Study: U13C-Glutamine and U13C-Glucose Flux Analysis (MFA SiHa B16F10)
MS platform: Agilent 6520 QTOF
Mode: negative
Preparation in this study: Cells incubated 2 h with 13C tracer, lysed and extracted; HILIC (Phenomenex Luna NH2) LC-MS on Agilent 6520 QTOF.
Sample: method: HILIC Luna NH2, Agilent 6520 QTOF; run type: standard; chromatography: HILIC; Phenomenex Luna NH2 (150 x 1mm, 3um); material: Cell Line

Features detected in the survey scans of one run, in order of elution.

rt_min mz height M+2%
0.17 263.107 1.3e3 -
0.17 257.078 1.2e3 -
0.18 261.058 1.6e3 -
0.23 304.064 1.2e3 -
0.23 234.078 1.1e3 -
0.27 209.069 2.1e3 -
0.27 351.095 1.5e3 -
0.30 248.049 1.1e3 -
0.35 284.272 1.0e3 -
0.37 195.038 1.3e3 -
0.38 356.994 1.3e3 -
0.38 339.038 1.1e3 -
0.38 349.082 1.1e3 -
0.40 120.037 1.4e3 -
0.42 196.997 1.4e3 -
0.42 212.079 1.1e3 -
0.42 262.074 9.7e2 -
0.45 277.123 1.6e3 -
0.45 327.027 1.3e3 -
0.52 465.154 1.3e3 -
0.53 263.104 1.2e3 -
0.55 291.105 2.5e3 -
0.57 288.911 1.1e3 -
0.58 274.057 1.5e3 -
0.58 370.873 1.1e3 -
0.62 407.159 9.9e2 -
0.63 257.077 1.5e3 -
0.65 194.913 2.0e3 -
0.65 233.927 1.3e3 -
0.67 465.162 1.6e3 -
0.67 225.081 1.5e3 -
0.67 377.272 1.4e3 -
0.67 234.078 1.0e3 -
0.72 276.100 1.2e3 -
0.72 370.870 1.1e3 -
0.73 261.059 2.1e3 -
0.73 290.066 1.7e3 -
0.73 253.072 1.1e3 -
0.75 234.082 1.3e3 -
0.75 474.843 1.1e3 -
0.75 273.100 1.1e3 -
0.75 258.925 1.0e3 -
0.77 156.949 1.5e3 -
0.80 345.093 1.6e3 -
0.80 197.000 1.3e3 -
0.80 157.127 1.0e3 -
0.80 366.160 9.7e2 -
0.82 310.903 1.7e3 -
0.82 465.155 1.7e3 -
0.82 235.183 1.2e3 -
0.83 312.987 2.1e3 -
0.85 365.114 1.1e3 -
0.87 286.106 1.7e3 -
0.87 409.242 1.7e3 -
0.88 304.065 1.1e3 -
0.90 377.272 1.3e3 -
0.92 361.187 1.1e3 -
0.93 248.975 2.3e3 -
0.93 367.245 1.6e3 -
0.95 443.127 1.3e3 -
0.98 389.308 1.8e3 -
0.98 196.996 1.5e3 -
0.98 248.046 1.3e3 -
0.98 120.036 1.1e3 -
0.98 233.924 1.1e3 -
1.00 339.036 1.2e3 -
1.02 330.998 1.5e3 -
1.02 365.110 1.0e3 -
1.03 286.916 2.1e3 -
1.03 212.081 1.2e3 -
1.03 274.883 9.9e2 -
1.05 261.060 1.8e3 -
1.05 210.933 1.2e3 -
1.05 194.059 1.2e3 -
1.07 209.070 2.5e3 -
1.07 332.272 2.1e3 -
1.07 345.090 1.4e3 -
1.07 348.153 1.1e3 -
1.08 234.079 1.1e3 -
1.08 391.190 1.0e3 -
1.12 304.067 1.2e3 -
1.15 288.070 1.5e3 -
1.15 257.076 1.3e3 -
1.17 409.239 1.5e3 -
1.17 288.074 1.0e3 -
1.18 195.038 1.4e3 -
1.18 277.121 1.3e3 -
1.20 347.095 9.8e2 -
1.22 348.149 1.3e3 -
1.23 225.082 1.7e3 -
1.23 210.935 1.5e3 -
1.23 727.989 1.0e3 -
1.25 276.104 1.4e3 -
1.28 330.995 1.4e3 -
1.28 335.143 1.0e3 -
1.30 465.161 1.6e3 -
1.30 212.079 9.9e2 -
1.32 286.052 1.1e3 -
1.32 261.127 1.0e3 -
1.33 263.106 1.8e3 -
1.35 599.234 1.6e3 -
1.35 370.870 1.0e3 -
1.35 284.269 1.0e3 -
1.35 207.198 9.8e2 -
1.37 327.031 1.5e3 -
1.38 234.082 1.3e3 -
1.38 287.104 1.1e3 -
1.38 212.081 1.1e3 -
1.40 345.016 1.4e3 -
1.40 257.078 1.1e3 -
1.42 393.292 1.0e3 -
1.43 258.923 1.4e3 -
1.43 120.036 1.0e3 -
1.47 465.170 1.7e3 -
1.48 264.009 1.0e3 -
1.52 274.055 2.1e3 -
1.52 194.059 9.8e2 -
1.53 345.091 1.7e3 -
1.55 261.060 2.1e3 -
1.55 157.124 1.3e3 -
1.55 276.098 1.3e3 -
1.57 409.236 1.4e3 -
1.60 406.161 1.9e3 -
1.60 367.245 1.6e3 -
1.60 365.114 1.1e3 -
1.60 286.052 1.1e3 -
1.60 600.238 1.1e3 -
1.62 330.996 1.3e3 -
1.62 262.076 1.3e3 -
1.63 377.274 1.4e3 -
1.63 210.934 1.3e3 -
1.63 253.073 1.2e3 -
1.65 212.080 1.4e3 -
1.65 442.141 1.1e3 -
1.67 286.104 1.8e3 -
1.68 443.131 1.7e3 -
1.68 349.083 1.4e3 -
1.68 258.925 1.2e3 -
1.70 290.064 2.0e3 -
1.70 349.080 1.4e3 -
1.73 257.076 1.3e3 -
1.73 390.968 9.9e2 -
1.78 327.029 2.2e3 -
1.80 263.104 1.5e3 -
1.82 319.146 1.1e3 -
1.82 257.073 1.0e3 -
1.83 387.208 9.7e2 -
1.83 365.118 9.7e2 -
1.85 196.997 1.6e3 -
1.85 489.283 1.5e3 -
1.85 446.246 1.4e3 -
1.85 366.157 1.4e3 -
1.85 474.268 1.2e3 -
1.85 447.237 9.7e2 -
1.87 263.111 1.6e3 -
1.87 289.121 1.5e3 -
1.87 419.204 1.1e3 -
1.87 190.060 1.0e3 -
1.87 116.933 1.0e3 -
1.87 329.097 1.0e3 -
1.88 209.074 2.0e3 -
1.88 220.071 1.9e3 -
1.88 331.001 1.6e3 -
1.88 261.130 1.5e3 -
1.88 448.253 1.5e3 -
1.88 293.118 1.1e3 -
1.88 373.128 1.0e3 -
1.88 502.286 1.0e3 -
1.90 388.139 1.8e3 -
1.90 699.390 1.2e3 -
1.90 404.224 9.8e2 -
1.92 327.024 2.3e3 -
1.92 146.033 2.2e3 -
1.92 347.098 2.0e3 -
1.92 489.292 1.8e3 -
1.92 195.043 1.7e3 -
1.92 254.027 1.1e3 -
1.92 293.124 1.1e3 -
1.92 476.263 1.1e3 -
1.93 432.261 2.2e3 -
1.93 233.049 2.1e3 -
1.93 351.102 1.7e3 -
1.93 335.151 1.5e3 -
1.93 233.928 1.4e3 -
1.93 430.248 1.2e3 -
1.93 345.021 1.1e3 -
1.95 339.039 2.0e3 -
1.95 233.931 1.9e3 -
1.95 310.909 1.8e3 -
1.95 331.108 1.7e3 -
1.95 336.904 1.3e3 -
1.95 265.155 1.2e3 -
1.95 248.048 1.2e3 -
1.95 475.283 1.1e3 -
1.95 533.315 1.1e3 -
1.97 194.914 2.4e3 -
1.97 277.125 2.4e3 -
1.97 312.990 2.3e3 -
1.97 194.939 1.4e3 -
1.97 320.165 1.4e3 -
1.97 190.059 1.2e3 -
1.97 403.201 1.1e3 -
1.97 116.965 1.1e3 -
1.97 234.925 1.1e3 -
1.97 346.102 1.0e3 -
1.97 373.124 1.0e3 -
1.97 491.290 9.9e2 -
1.97 478.268 9.7e2 -
1.97 262.080 9.6e2 -
1.98 377.190 2.3e3 -
1.98 250.080 1.4e3 -
1.98 286.111 1.2e3 -
1.98 288.914 1.2e3 -
1.98 581.337 1.1e3 -
1.98 258.927 1.0e3 -
2.00 361.195 2.1e3 -
2.00 475.293 1.6e3 -
2.00 276.105 1.4e3 -
2.02 288.074 1.7e3 -
2.02 234.929 1.3e3 -
2.02 701.385 1.0e3 -
2.03 155.954 2.4e3 -
2.03 304.071 2.4e3 -
2.03 197.000 1.9e3 -
2.03 389.125 1.7e3 -
2.03 388.144 1.5e3 -
2.05 156.950 2.4e3 -
2.05 447.259 9.9e2 -
2.05 329.098 9.7e2 -
2.07 403.000 1.1e3 -
2.08 403.006 1.2e3 -
2.08 249.091 1.0e3 -
2.08 335.157 1.0e3 -
2.12 432.265 2.3e3 -
2.12 473.289 1.8e3 -
2.12 250.075 1.4e3 -
2.12 304.168 9.6e2 -
2.13 330.996 1.2e3 -
2.15 195.037 1.4e3 -
2.15 463.277 9.9e2 -
2.17 157.128 1.8e3 -
2.17 233.050 1.7e3 -
2.17 607.380 1.4e3 -
2.17 389.120 1.2e3 -
2.17 359.112 1.1e3 -
2.17 234.083 1.0e3 -
2.18 277.123 1.5e3 -
2.18 202.056 1.2e3 -
2.18 475.300 1.2e3 -
2.18 248.045 1.1e3 -
2.20 519.327 1.2e3 -
2.20 446.257 1.0e3 -
2.22 416.271 2.0e3 -
2.23 168.967 2.2e3 -
2.25 261.127 2.2e3 -
2.27 255.235 2.3e3 -
2.27 165.044 1.4e3 -
2.28 367.241 9.8e2 -
2.30 587.335 1.1e3 -
2.32 585.345 1.8e3 -
2.32 308.297 1.1e3 -
2.35 356.333 1.2e3 -
2.37 409.225 9.8e2 -
2.40 396.348 1.3e3 -
2.42 401.327 1.6e3 -
2.42 412.344 1.4e3 -
2.42 390.311 1.3e3 -
2.43 171.139 1.2e3 -
2.45 617.480 2.4e3 26
2.45 479.175 2.3e3 -
2.45 761.580 1.8e3 -
2.45 205.161 1.8e3 -
2.45 762.581 1.4e3 -
2.45 597.351 1.4e3 -
2.45 612.358 1.2e3 -
2.45 371.066 1.2e3 -
2.45 273.101 1.1e3 -
2.45 775.609 1.0e3 -
2.47 123.013 1.9e3 -
2.47 403.310 1.7e3 -
2.47 727.990 1.1e3 -
2.48 793.309 2.4e3 -
2.48 473.385 2.3e3 -
2.48 366.339 2.2e3 -
2.48 645.537 2.1e3 -
2.48 195.036 1.4e3 -
2.48 234.080 1.4e3 -
2.48 587.322 1.3e3 66
2.48 404.310 1.2e3 -
2.48 474.384 1.2e3 -
2.48 402.320 1.2e3 -
2.48 267.037 1.1e3 -
2.50 246.941 2.4e3 -
2.50 351.094 1.8e3 -
2.50 429.062 1.7e3 -
2.50 200.989 1.2e3 -
2.50 138.936 1.0e3 -
2.50 178.985 9.6e2 -
2.52 303.073 2.1e3 -
2.52 482.962 2.0e3 -
2.52 366.876 1.7e3 -
2.52 371.062 1.7e3 -
2.52 433.139 1.7e3 37
2.52 553.194 1.5e3 -
2.52 324.917 1.5e3 -
2.52 365.115 1.3e3 -
2.52 673.251 1.2e3 -
2.52 659.197 1.1e3 -
2.52 593.363 1.1e3 -
2.52 262.075 9.8e2 -
2.53 689.579 2.0e3 -
2.53 394.904 1.9e3 -
2.53 940.002 1.6e3 -
2.53 645.545 1.5e3 -
2.53 727.994 1.5e3 -
2.53 384.885 1.5e3 -
2.53 413.054 1.3e3 -
2.53 120.037 1.2e3 -
2.53 603.066 1.0e3 -
2.55 547.189 2.3e3 -
2.55 256.961 2.0e3 -
2.55 406.980 1.8e3 -
2.55 275.881 1.7e3 -
2.55 486.967 1.7e3 -
2.55 779.517 1.6e3 -
2.55 529.179 1.6e3 -
2.55 214.915 1.6e3 -
2.55 116.929 1.6e3 -
2.55 276.881 1.3e3 -
2.55 137.936 1.2e3 -
2.55 196.905 1.2e3 -
2.55 629.745 1.1e3 -
2.57 202.054 1.8e3 -
2.57 469.213 1.6e3 -
2.57 369.242 1.4e3 -
2.57 277.119 1.3e3 -
2.57 237.092 1.0e3 -
2.57 396.870 9.8e2 -
2.58 233.153 2.3e3 -
2.58 681.539 1.7e3 -
2.60 248.974 1.3e3 -
2.62 349.077 1.9e3 -
2.67 635.208 1.1e3 -
2.68 409.254 2.3e3 -
2.68 327.031 1.6e3 -
2.70 994.937 1.4e3 -
2.72 944.938 1.9e3 -
2.72 894.943 1.1e3 -
2.77 194.912 2.3e3 -
2.78 381.245 1.5e3 -
2.78 210.931 1.1e3 -
2.80 258.924 1.3e3 -
2.80 288.069 1.1e3 -
2.85 375.134 2.0e3 -
2.85 257.077 1.9e3 -
2.85 339.034 1.1e3 -
2.87 395.262 2.1e3 -
2.87 411.109 1.2e3 -
2.88 286.912 1.8e3 -
2.90 336.901 2.1e3 -
2.90 353.214 1.1e3 -
2.93 212.080 1.3e3 -
2.93 423.292 1.0e3 -
2.95 194.908 2.3e3 -
2.95 210.934 1.3e3 -
2.95 274.056 1.3e3 -
2.95 262.073 1.0e3 -
2.95 234.924 9.7e2 -
2.97 255.088 2.4e3 -
2.97 393.286 1.3e3 -
2.98 339.039 9.9e2 -
3.02 263.044 1.4e3 -
3.02 276.101 1.3e3 -
3.05 234.081 1.0e3 -
3.07 194.059 1.0e3 -
3.08 288.070 1.3e3 -
3.10 210.930 9.9e2 -
3.12 345.013 1.7e3 -
3.12 409.254 1.6e3 -
3.12 345.087 1.4e3 -
3.13 335.228 1.8e3 -
3.13 396.866 9.7e2 -
3.15 395.252 2.2e3 -
3.15 318.148 1.4e3 -
3.15 120.037 1.4e3 -
3.17 335.224 1.8e3 -
3.18 291.099 2.0e3 -
3.20 286.106 1.6e3 -
3.20 220.067 1.2e3 -
3.20 233.926 1.1e3 -
3.20 263.103 1.1e3 -
3.22 409.245 1.8e3 -
3.22 469.281 1.6e3 -
3.22 439.273 1.5e3 -
3.22 356.995 1.0e3 -
3.23 253.074 9.6e2 -
3.25 233.049 1.3e3 -
3.25 393.288 1.2e3 -
3.27 323.192 2.0e3 -
3.27 367.230 1.9e3 -
